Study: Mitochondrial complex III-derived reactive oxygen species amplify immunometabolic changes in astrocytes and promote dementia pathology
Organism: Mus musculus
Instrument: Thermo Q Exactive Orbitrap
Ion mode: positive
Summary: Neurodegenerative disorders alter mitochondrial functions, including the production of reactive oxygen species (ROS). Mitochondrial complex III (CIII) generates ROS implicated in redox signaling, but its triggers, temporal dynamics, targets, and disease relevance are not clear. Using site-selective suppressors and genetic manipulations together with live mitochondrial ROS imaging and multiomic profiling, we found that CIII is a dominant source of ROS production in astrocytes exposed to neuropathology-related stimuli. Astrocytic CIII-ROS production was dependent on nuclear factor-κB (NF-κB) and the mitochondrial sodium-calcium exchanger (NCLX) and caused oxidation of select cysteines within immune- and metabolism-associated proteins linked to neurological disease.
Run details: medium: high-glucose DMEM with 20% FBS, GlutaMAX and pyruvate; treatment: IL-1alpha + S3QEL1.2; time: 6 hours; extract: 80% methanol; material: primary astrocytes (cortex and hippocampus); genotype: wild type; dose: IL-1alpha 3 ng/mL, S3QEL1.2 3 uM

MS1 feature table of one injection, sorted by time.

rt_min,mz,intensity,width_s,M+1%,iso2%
6.24,84.057,3.1e4,16,-,-
6.27,248.004,4.6e4,69,-,-
6.27,137.039,3.7e4,8,-,-
6.31,195.099,1.5e5,16,-,-
6.31,201.039,3.1e4,22,-,-
6.33,175.001,3.3e5,16,7,8
6.33,127.123,1.6e5,19,8,-
6.33,181.009,1.2e5,13,-,-
6.33,295.066,6.0e4,11,-,-
6.33,183.022,4.4e4,17,-,-
6.33,548.291,3.6e4,15,-,-
6.33,242.015,3.3e4,17,-,-
6.33,160.025,3.2e4,15,-,-
6.35,138.043,7.4e4,17,-,-
6.35,279.068,5.3e4,12,-,-
6.35,178.072,4.9e4,20,-,-
6.35,227.030,4.1e4,19,-,-
6.35,260.062,3.7e4,15,-,-
6.38,225.033,3.5e5,19,-,-
6.38,282.044,4.1e4,12,-,-
6.38,202.991,3.4e4,11,-,-
6.38,137.040,3.1e4,15,-,-
6.40,225.083,4.3e5,20,-,-
6.40,241.018,6.7e4,13,-,-
6.40,202.067,6.6e4,17,-,-
6.40,239.050,4.5e4,12,-,-
6.40,222.041,3.1e4,13,-,-
6.42,244.089,2.8e5,12,11,16
6.42,102.066,9.4e4,20,-,-
6.42,220.044,7.3e4,15,-,-
6.42,227.080,6.0e4,18,-,-
6.42,262.988,5.7e4,17,-,-
6.42,143.030,3.8e4,15,-,-
6.42,83.021,3.2e4,16,-,-
6.44,226.033,4.2e4,17,-,-
6.49,178.086,2.4e5,16,10,-
6.55,112.050,2.9e5,15,-,-
6.55,330.090,1.5e5,8,-,-
6.55,308.108,8.7e4,10,27,-
6.55,140.068,7.1e4,42,-,-
6.55,129.102,5.1e4,25,-,-
6.55,142.050,3.8e4,110,-,-
6.55,118.083,3.6e4,8,-,-
6.55,346.064,3.4e4,6,-,-
6.57,103.054,2.6e5,5,-,-
6.57,352.061,1.4e5,10,24,-
6.57,250.079,1.3e5,9,-,-
6.57,292.052,6.7e4,9,-,-
6.57,435.149,3.1e4,6,-,-
6.59,202.155,2.4e5,15,-,-
6.59,286.150,2.2e5,9,-,-
6.59,228.097,1.7e5,11,-,-
6.59,238.012,1.5e5,13,-,-
6.59,104.107,1.3e5,31,-,-
6.59,120.102,5.8e4,14,-,-
6.59,266.053,4.6e4,7,-,-
6.59,268.008,4.3e4,9,-,-
6.59,120.090,4.0e4,13,-,-
6.59,403.078,3.1e4,6,-,-
6.59,140.034,3.1e4,117,-,-
6.62,311.084,3.0e5,18,23,15
6.62,270.058,1.4e5,20,-,-
6.62,457.119,1.1e5,15,41,-
6.62,77.038,6.0e4,5,-,-
6.62,413.167,4.3e4,6,-,-
6.62,261.120,3.8e4,13,-,-
6.62,116.143,3.1e4,118,-,-
6.64,131.049,3.4e5,6,-,-
6.64,166.075,2.6e5,12,-,-
6.64,302.124,9.1e4,9,-,-
6.64,158.081,7.8e4,21,-,-
6.64,120.073,6.8e4,11,-,-
6.64,286.089,4.9e4,10,-,-
6.64,127.086,4.8e4,187,-,-
6.64,113.071,4.7e4,143,-,-
6.64,84.057,3.9e4,17,-,-
6.64,266.087,3.1e4,17,-,-
6.66,120.076,2.6e5,13,-,-
6.66,435.136,9.2e4,10,-,-
6.66,161.107,8.4e4,12,-,-
6.66,183.113,8.2e4,13,-,-
6.66,270.108,5.5e4,17,-,-
6.66,705.273,5.2e4,9,-,-
6.66,368.085,4.4e4,17,-,-
6.66,140.070,4.2e4,12,-,-
6.66,151.086,4.2e4,40,-,-
6.66,914.303,3.7e4,6,-,-
6.66,774.598,3.4e4,6,-,-
6.68,107.049,1.9e5,15,-,-
6.68,250.051,1.5e5,15,-,-
6.68,226.024,1.1e5,18,-,-
6.68,188.068,1.1e5,11,-,-
6.68,749.236,9.7e4,13,50,-
6.68,225.013,7.0e4,11,-,-
6.68,504.264,6.9e4,9,-,-
6.68,683.291,5.9e4,10,-,-
6.68,546.175,4.8e4,10,-,-
6.68,229.227,4.8e4,205,-,-
6.68,139.086,4.0e4,112,-,-
6.68,647.155,3.6e4,9,-,-
